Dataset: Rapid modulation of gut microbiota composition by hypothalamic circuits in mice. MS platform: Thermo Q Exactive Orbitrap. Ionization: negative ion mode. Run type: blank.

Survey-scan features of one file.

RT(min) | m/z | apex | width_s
10.83 | 167.9329 | 2.8e4 | 26
10.83 | 269.0880 | 2.2e4 | 35
10.89 | 264.9343 | 2.0e5 | 19
10.89 | 185.0941 | 3.2e4 | 16
10.89 | 207.9193 | 2.6e4 | 35
10.94 | 145.9510 | 1.0e5 | 13
10.99 | 235.9266 | 2.3e5 | 32
10.99 | 258.9156 | 1.2e5 | 64
10.99 | 332.9222 | 9.0e4 | 16
10.99 | 109.0420 | 4.6e4 | 141
10.99 | 281.9245 | 4.2e4 | 26
10.99 | 392.8947 | 3.6e4 | 42
10.99 | 129.0326 | 2.8e4 | 13
10.99 | 451.2706 | 2.4e4 | 45
11.05 | 375.2755 | 4.5e4 | 209
11.05 | 136.0357 | 3.9e4 | 55
11.05 | 213.9114 | 3.3e4 | 58
11.10 | 173.0577 | 4.2e4 | 106
11.10 | 219.0150 | 3.2e4 | 77
11.16 | 142.9829 | 1.3e5 | 106
11.16 | 229.9376 | 1.2e5 | 13
11.16 | 273.0200 | 9.6e4 | 23
11.21 | 462.9987 | 4.9e4 | 16
11.21 | 423.2751 | 3.7e4 | 71
11.21 | 155.0474 | 2.6e4 | 35
11.21 | 117.0572 | 2.4e4 | 19
11.26 | 90.9901 | 9.7e4 | 32
11.26 | 140.0366 | 3.9e4 | 138
11.26 | 91.0376 | 3.0e4 | 26
11.37 | 265.9506 | 1.7e5 | 19
11.37 | 333.9382 | 1.4e5 | 26
11.37 | 238.9320 | 1.2e5 | 48
11.37 | 306.9192 | 1.1e5 | 19
11.37 | 228.9828 | 6.8e4 | 64
11.37 | 249.9640 | 6.2e4 | 19
11.37 | 225.0000 | 4.3e4 | 93
11.37 | 157.9718 | 2.7e4 | 26
11.42 | 112.9909 | 7.5e4 | 80
11.42 | 112.9828 | 7.5e4 | 32
11.42 | 138.0321 | 4.6e4 | 39
11.48 | 146.9611 | 6.1e4 | 29
11.48 | 147.0311 | 2.6e4 | 29
11.53 | 146.0470 | 1.5e5 | 19
11.53 | 157.9773 | 1.0e5 | 16
11.53 | 209.0674 | 9.1e4 | 55
11.53 | 394.9946 | 6.0e4 | 13
11.53 | 162.9835 | 3.7e4 | 35
11.53 | 153.0317 | 3.6e4 | 48
11.53 | 173.0941 | 3.3e4 | 29
11.58 | 445.9914 | 1.5e5 | 13
11.58 | 259.0188 | 1.4e5 | 13
11.58 | 232.0006 | 7.6e4 | 13
11.58 | 513.9787 | 7.2e4 | 16
11.58 | 101.0256 | 5.0e4 | 100
11.64 | 462.8783 | 4.2e4 | 26
11.64 | 141.0319 | 3.7e4 | 61
11.64 | 144.0466 | 2.5e4 | 51
11.69 | 326.9035 | 9.6e4 | 87
11.69 | 292.9867 | 5.0e4 | 35
11.69 | 187.1096 | 4.5e4 | 55
11.69 | 159.0786 | 3.5e4 | 55
11.69 | 201.1252 | 3.4e4 | 68
11.69 | 190.0555 | 2.1e4 | 29
11.74 | 333.9383 | 1.7e5 | 29
11.74 | 360.9743 | 3.6e4 | 39
11.74 | 468.8969 | 2.5e4 | 19
11.80 | 401.9258 | 1.2e5 | 26
11.80 | 90.9856 | 8.4e4 | 55
11.85 | 588.8986 | 1.6e5 | 16
11.85 | 469.9124 | 1.0e5 | 19
11.85 | 374.9065 | 9.7e4 | 19
11.85 | 442.8939 | 6.6e4 | 19
11.85 | 510.8807 | 4.4e4 | 16
11.85 | 537.9004 | 4.2e4 | 32
11.85 | 91.0361 | 4.0e4 | 13
11.85 | 194.1044 | 3.6e4 | 29
11.91 | 112.9911 | 9.3e4 | 48
11.91 | 400.9094 | 3.5e4 | 16
11.96 | 156.0677 | 3.6e4 | 48
11.96 | 160.0627 | 2.2e4 | 39
12.01 | 379.9923 | 2.2e5 | 13
12.01 | 170.0535 | 1.3e5 | 13
12.01 | 447.9796 | 1.2e5 | 13
12.01 | 158.0833 | 1.0e5 | 16
12.01 | 193.0362 | 5.0e4 | 77
12.01 | 179.0575 | 4.9e4 | 125
12.01 | 125.0257 | 3.6e4 | 26
12.07 | 77.0288 | 1.4e5 | 19
12.07 | 104.0364 | 9.7e4 | 29
12.07 | 175.0269 | 4.7e4 | 19
12.07 | 453.2863 | 4.6e4 | 126
12.07 | 192.0675 | 4.4e4 | 16
12.07 | 113.0258 | 4.3e4 | 55
12.07 | 143.0361 | 3.0e4 | 16
12.12 | 132.0314 | 7.7e4 | 29
12.12 | 467.3018 | 5.3e4 | 80
12.17 | 362.9850 | 1.8e5 | 16
12.17 | 222.0187 | 1.8e5 | 16
12.17 | 430.9725 | 1.5e5 | 16
12.17 | 136.0385 | 1.5e5 | 13
12.17 | 341.0346 | 1.1e5 | 13
12.17 | 311.9875 | 8.8e4 | 16
12.17 | 244.0002 | 8.2e4 | 16
12.17 | 146.9605 | 6.5e4 | 32
12.17 | 126.9063 | 6.4e4 | 119
12.17 | 216.9816 | 4.0e4 | 38
12.17 | 84.9912 | 3.2e4 | 64
12.23 | 498.9587 | 8.1e4 | 13
12.23 | 379.9754 | 6.4e4 | 29
12.23 | 469.9127 | 4.3e4 | 26
12.23 | 118.0173 | 3.1e4 | 16
12.28 | 91.0171 | 3.5e4 | 26
12.33 | 129.0321 | 4.0e4 | 71
12.33 | 236.9653 | 3.6e4 | 16
12.39 | 91.0210 | 6.3e4 | 116
12.39 | 374.9066 | 5.6e4 | 19
12.39 | 360.9744 | 3.5e4 | 29
12.44 | 462.8782 | 4.3e4 | 42
12.44 | 200.9536 | 3.3e4 | 42
12.44 | 185.0131 | 2.3e4 | 29
12.49 | 91.0140 | 1.4e5 | 26
12.49 | 238.9320 | 1.3e5 | 112
12.49 | 666.1636 | 2.1e4 | 26
12.55 | 104.9551 | 1.2e5 | 167
12.55 | 262.9894 | 6.6e4 | 90
12.55 | 183.0052 | 4.5e4 | 103
12.55 | 391.8963 | 3.4e4 | 29
12.55 | 183.0562 | 2.1e4 | 67
12.60 | 326.9035 | 1.3e5 | 164
12.60 | 394.8910 | 1.2e5 | 48
12.60 | 224.9997 | 7.4e4 | 26
12.60 | 349.9126 | 4.9e4 | 16
12.71 | 350.9285 | 5.8e4 | 135
12.71 | 308.9160 | 3.9e4 | 71
12.71 | 289.0677 | 3.7e4 | 71
12.71 | 328.9039 | 3.6e4 | 119
12.71 | 232.9315 | 2.4e4 | 16
12.76 | 138.8614 | 5.4e4 | 132
12.76 | 411.8810 | 3.9e4 | 96
12.76 | 281.9241 | 3.0e4 | 22
12.81 | 165.0428 | 1.3e5 | 267
12.81 | 91.0170 | 1.3e5 | 19
12.81 | 91.0223 | 6.9e4 | 22
12.81 | 228.9828 | 6.9e4 | 51
12.81 | 299.9194 | 5.9e4 | 10
12.81 | 156.0677 | 5.6e4 | 16
12.81 | 296.9817 | 5.3e4 | 61
12.81 | 240.9291 | 4.6e4 | 112
12.81 | 271.2274 | 2.4e4 | 13
12.87 | 142.9974 | 3.7e4 | 106
12.87 | 325.9066 | 3.7e4 | 26
12.87 | 423.2749 | 3.6e4 | 35
12.87 | 173.0577 | 3.2e4 | 29
12.87 | 114.0208 | 3.1e4 | 19
12.87 | 187.9424 | 3.0e4 | 23
12.87 | 313.0985 | 3.0e4 | 29
12.87 | 143.0362 | 2.8e4 | 26
12.98 | 83.0256 | 1.4e5 | 296
12.98 | 88.0046 | 4.9e4 | 90
13.03 | 292.9867 | 7.2e4 | 55
13.03 | 300.9011 | 2.5e4 | 32
13.08 | 170.9453 | 9.4e4 | 125
13.08 | 451.2697 | 2.7e4 | 42
13.14 | 209.0674 | 1.5e5 | 13
13.14 | 130.0885 | 1.5e5 | 13
13.14 | 164.0728 | 1.1e5 | 16
13.14 | 141.0318 | 4.4e4 | 45
13.14 | 228.9029 | 4.3e4 | 80
13.14 | 174.0998 | 4.1e4 | 19
13.14 | 296.9407 | 3.6e4 | 42
13.14 | 185.0576 | 3.4e4 | 74
13.14 | 82.9466 | 3.0e4 | 48
13.19 | 286.9119 | 9.4e4 | 93
13.19 | 255.9219 | 5.7e4 | 173
13.25 | 178.9782 | 3.9e4 | 64
13.25 | 103.0049 | 3.2e4 | 29
13.25 | 396.8915 | 2.6e4 | 38
13.30 | 146.9611 | 8.4e4 | 67
13.35 | 147.9642 | 1.0e5 | 260
13.35 | 288.9087 | 4.6e4 | 96
13.35 | 310.9020 | 4.5e4 | 80
13.35 | 147.9714 | 4.5e4 | 61
13.35 | 403.3070 | 4.3e4 | 64
13.35 | 144.9246 | 3.9e4 | 90
13.35 | 96.9612 | 3.6e4 | 32
13.35 | 281.9247 | 3.5e4 | 29
13.35 | 384.8624 | 3.1e4 | 64
13.41 | 313.9309 | 1.9e5 | 113
13.41 | 146.9731 | 8.0e4 | 235
13.41 | 323.9094 | 4.8e4 | 74
13.41 | 209.9348 | 4.3e4 | 68
13.41 | 194.1042 | 2.8e4 | 29
13.46 | 182.9973 | 1.1e5 | 167
13.46 | 146.9841 | 9.2e4 | 125
13.46 | 229.0047 | 8.0e4 | 103
13.46 | 61.9900 | 3.6e4 | 19
13.46 | 132.9554 | 3.5e4 | 51
13.46 | 125.0006 | 2.7e4 | 13
13.51 | 210.9322 | 1.3e5 | 157
13.51 | 90.0284 | 9.8e4 | 83
13.51 | 240.9111 | 9.1e4 | 125
13.51 | 159.9875 | 5.7e4 | 196
13.57 | 237.9505 | 1.2e5 | 84
13.57 | 92.0351 | 5.2e4 | 74
13.57 | 138.0322 | 3.6e4 | 80
13.57 | 125.0258 | 3.3e4 | 61
13.62 | 90.9799 | 7.3e4 | 68
13.67 | 260.9159 | 5.5e4 | 170
13.67 | 136.0358 | 4.7e4 | 55
13.67 | 299.9312 | 3.3e4 | 119
13.67 | 182.9233 | 2.9e4 | 39
13.73 | 91.0167 | 9.6e4 | 32
13.73 | 214.9542 | 4.8e4 | 93
13.73 | 172.9423 | 3.9e4 | 128
13.73 | 295.2282 | 3.2e4 | 61
13.73 | 145.9429 | 2.6e4 | 42
13.78 | 146.9614 | 7.5e4 | 48
13.78 | 327.2332 | 4.9e4 | 180
13.78 | 82.9466 | 2.6e4 | 35
13.83 | 236.9536 | 1.2e5 | 116
13.83 | 316.8745 | 4.8e4 | 90
13.83 | 181.9387 | 3.5e4 | 26
13.83 | 118.9054 | 3.4e4 | 45
13.89 | 148.9713 | 1.8e5 | 257
13.89 | 159.9730 | 1.3e5 | 170
13.89 | 146.0294 | 4.1e4 | 84
13.89 | 183.0052 | 4.1e4 | 26
13.89 | 360.9745 | 3.3e4 | 26
13.89 | 272.9116 | 3.2e4 | 35
13.94 | 130.0522 | 1.4e5 | 58
13.94 | 126.0321 | 1.1e5 | 58
13.94 | 131.0726 | 6.9e4 | 48
13.94 | 159.0786 | 4.5e4 | 48
13.94 | 128.8794 | 4.2e4 | 16
13.94 | 162.9835 | 3.4e4 | 42
13.99 | 209.0674 | 1.9e5 | 13
13.99 | 161.0467 | 1.8e5 | 13
13.99 | 90.9962 | 1.6e5 | 61
13.99 | 101.0255 | 1.5e5 | 22
13.99 | 171.0786 | 7.3e4 | 74
13.99 | 275.9059 | 6.9e4 | 148
13.99 | 193.0362 | 6.0e4 | 51
13.99 | 179.0574 | 5.0e4 | 51
13.99 | 140.0366 | 4.0e4 | 84
13.99 | 423.2753 | 3.7e4 | 29
13.99 | 147.0311 | 3.2e4 | 32
14.05 | 91.0175 | 7.3e4 | 39
14.05 | 349.9125 | 2.7e4 | 38
14.10 | 116.0367 | 2.3e5 | 45
14.10 | 144.0677 | 9.3e4 | 23
14.10 | 187.0985 | 7.5e4 | 45
14.10 | 192.0675 | 6.3e4 | 58
14.10 | 164.9580 | 5.1e4 | 109
14.10 | 187.1097 | 4.9e4 | 51
14.10 | 201.1252 | 4.8e4 | 67
14.10 | 174.0418 | 4.1e4 | 29
14.10 | 119.0363 | 3.8e4 | 39
14.10 | 144.0466 | 2.3e4 | 29
14.16 | 343.8939 | 4.8e4 | 161
14.16 | 84.0097 | 3.6e4 | 29
14.16 | 179.9038 | 3.6e4 | 96
14.16 | 118.0240 | 3.2e4 | 29
14.16 | 84.9437 | 3.0e4 | 16
14.21 | 148.0450 | 1.3e5 | 13
14.21 | 257.9189 | 5.5e4 | 122
14.21 | 134.0010 | 5.2e4 | 16
14.21 | 187.9352 | 4.1e4 | 151
14.21 | 182.9234 | 2.2e4 | 16
14.26 | 113.0258 | 4.7e4 | 19
14.26 | 188.9339 | 4.6e4 | 199
14.26 | 232.9318 | 3.8e4 | 42
14.26 | 278.9300 | 2.5e4 | 22
14.32 | 196.9476 | 5.2e4 | 119
14.32 | 125.0258 | 4.6e4 | 48
14.32 | 159.0674 | 4.0e4 | 64
14.32 | 181.0376 | 3.2e4 | 26
14.32 | 310.9316 | 3.0e4 | 29
14.37 | 130.0885 | 1.2e5 | 22
14.42 | 248.8873 | 6.4e4 | 80
14.42 | 245.8947 | 5.9e4 | 87
14.48 | 215.8810 | 5.0e4 | 48
14.48 | 126.0210 | 4.4e4 | 93
14.48 | 115.0414 | 4.0e4 | 145
14.48 | 175.0257 | 3.9e4 | 16
14.48 | 780.2876 | 3.5e4 | 51
14.53 | 224.9092 | 7.1e4 | 145
14.53 | 204.9250 | 6.8e4 | 125
14.53 | 199.8875 | 4.7e4 | 87
14.53 | 226.9096 | 4.6e4 | 80
14.53 | 306.9190 | 4.2e4 | 42
14.53 | 142.9974 | 3.0e4 | 61
14.58 | 258.9156 | 1.5e5 | 170
14.58 | 231.9439 | 1.3e5 | 90
14.58 | 91.0129 | 1.1e5 | 45
14.58 | 117.0571 | 5.4e4 | 141
14.58 | 136.9111 | 4.5e4 | 35
14.58 | 309.9769 | 2.2e4 | 26
14.64 | 118.9053 | 5.1e4 | 83
14.64 | 177.9065 | 3.9e4 | 93
14.69 | 126.8823 | 5.5e4 | 51
14.69 | 188.9501 | 4.0e4 | 138
14.69 | 135.9221 | 3.9e4 | 51
14.69 | 173.0577 | 3.2e4 | 74
14.69 | 128.8793 | 3.1e4 | 48
14.69 | 666.1628 | 2.4e4 | 48
14.74 | 189.9324 | 1.3e5 | 119
14.74 | 172.8688 | 7.0e4 | 125
14.74 | 136.0357 | 5.0e4 | 64
14.74 | 156.0677 | 3.7e4 | 96
14.74 | 176.8443 | 3.5e4 | 19
14.74 | 146.0294 | 3.3e4 | 35
14.74 | 262.9114 | 2.6e4 | 54
14.80 | 90.9827 | 2.1e5 | 22
14.80 | 316.8746 | 4.7e4 | 55
14.80 | 73.9708 | 4.5e4 | 74
14.80 | 209.9197 | 4.0e4 | 173
14.80 | 228.9035 | 3.6e4 | 55
14.80 | 168.8373 | 3.2e4 | 71
14.80 | 295.2279 | 3.0e4 | 61
14.80 | 328.9043 | 2.9e4 | 32
14.85 | 228.9991 | 1.6e5 | 38
14.85 | 206.9224 | 4.4e4 | 103
14.85 | 209.9349 | 3.9e4 | 32
14.90 | 166.8342 | 7.8e4 | 45
14.90 | 229.0061 | 7.0e4 | 77
14.90 | 218.8763 | 2.3e4 | 26
14.96 | 180.9007 | 1.2e5 | 138
14.96 | 170.8718 | 1.1e5 | 96
14.96 | 182.9978 | 1.1e5 | 128
14.96 | 228.0647 | 8.9e4 | 64
14.96 | 96.9704 | 8.6e4 | 331
14.96 | 194.9249 | 8.5e4 | 26
14.96 | 181.9482 | 5.2e4 | 103
14.96 | 316.9215 | 5.0e4 | 87
14.96 | 213.8839 | 5.0e4 | 61
14.96 | 121.0055 | 4.1e4 | 22
14.96 | 282.9407 | 3.9e4 | 157
14.96 | 340.8998 | 3.8e4 | 22
15.01 | 241.8992 | 2.3e5 | 64
15.01 | 161.8769 | 1.7e5 | 64
15.01 | 158.8478 | 1.6e5 | 38
15.01 | 207.9192 | 1.4e5 | 119
15.01 | 243.8994 | 1.3e5 | 61
15.01 | 212.8853 | 8.5e4 | 55
15.01 | 92.9287 | 8.1e4 | 141
15.01 | 213.9114 | 6.4e4 | 51
15.01 | 159.0786 | 4.0e4 | 26
15.01 | 138.8614 | 3.6e4 | 45
15.01 | 84.9912 | 2.6e4 | 22
15.06 | 139.0049 | 3.6e4 | 32
15.12 | 96.9611 | 1.7e5 | 87
15.12 | 162.9835 | 3.9e4 | 87
15.12 | 229.9375 | 2.8e4 | 35
15.17 | 249.0267 | 2.3e5 | 13
15.17 | 332.0085 | 2.2e5 | 16
15.17 | 157.9773 | 2.0e5 | 125
15.17 | 248.9219 | 2.0e5 | 26
15.17 | 133.0154 | 1.9e5 | 26
15.17 | 353.9906 | 1.7e5 | 19
15.17 | 337.0001 | 1.6e5 | 16
15.17 | 246.0274 | 1.5e5 | 13
15.17 | 130.9585 | 1.0e5 | 145
15.17 | 304.9895 | 6.4e4 | 13
15.17 | 326.9713 | 6.3e4 | 19
15.17 | 404.9873 | 5.8e4 | 10
15.17 | 310.0264 | 5.8e4 | 13
15.17 | 346.9557 | 5.5e4 | 16
15.17 | 271.0083 | 5.0e4 | 13
15.17 | 62.9854 | 4.8e4 | 183
15.17 | 84.0097 | 4.4e4 | 54
15.17 | 286.9508 | 4.1e4 | 45
15.22 | 124.0208 | 1.1e5 | 19
15.22 | 229.0053 | 9.6e4 | 125
15.22 | 63.9926 | 7.4e4 | 61
15.22 | 126.0210 | 5.0e4 | 55
15.22 | 88.9886 | 3.9e4 | 16
15.28 | 90.9959 | 1.5e5 | 16
15.28 | 124.9852 | 5.0e4 | 93
15.33 | 83.0256 | 1.4e5 | 183
15.33 | 90.9890 | 7.2e4 | 26
15.33 | 132.9556 | 5.1e4 | 22
15.33 | 175.0259 | 3.1e4 | 35
15.38 | 195.0518 | 5.5e4 | 42
15.38 | 327.2334 | 4.5e4 | 26
15.38 | 134.0009 | 3.9e4 | 64
15.44 | 170.8344 | 7.8e4 | 87
15.44 | 299.9193 | 3.9e4 | 26
15.44 | 310.9317 | 2.9e4 | 35
15.44 | 191.9470 | 2.5e4 | 32
15.49 | 197.8905 | 1.1e5 | 55
15.49 | 182.9977 | 1.1e5 | 45
15.49 | 146.9732 | 8.8e4 | 112
15.49 | 238.9320 | 5.0e4 | 42
15.49 | 141.0319 | 3.6e4 | 90
15.49 | 182.9228 | 2.7e4 | 26
15.49 | 194.1043 | 2.5e4 | 29
15.49 | 183.0564 | 2.2e4 | 42
15.54 | 166.8342 | 9.5e4 | 42
15.54 | 181.9386 | 9.1e4 | 90
15.54 | 255.8219 | 5.8e4 | 42
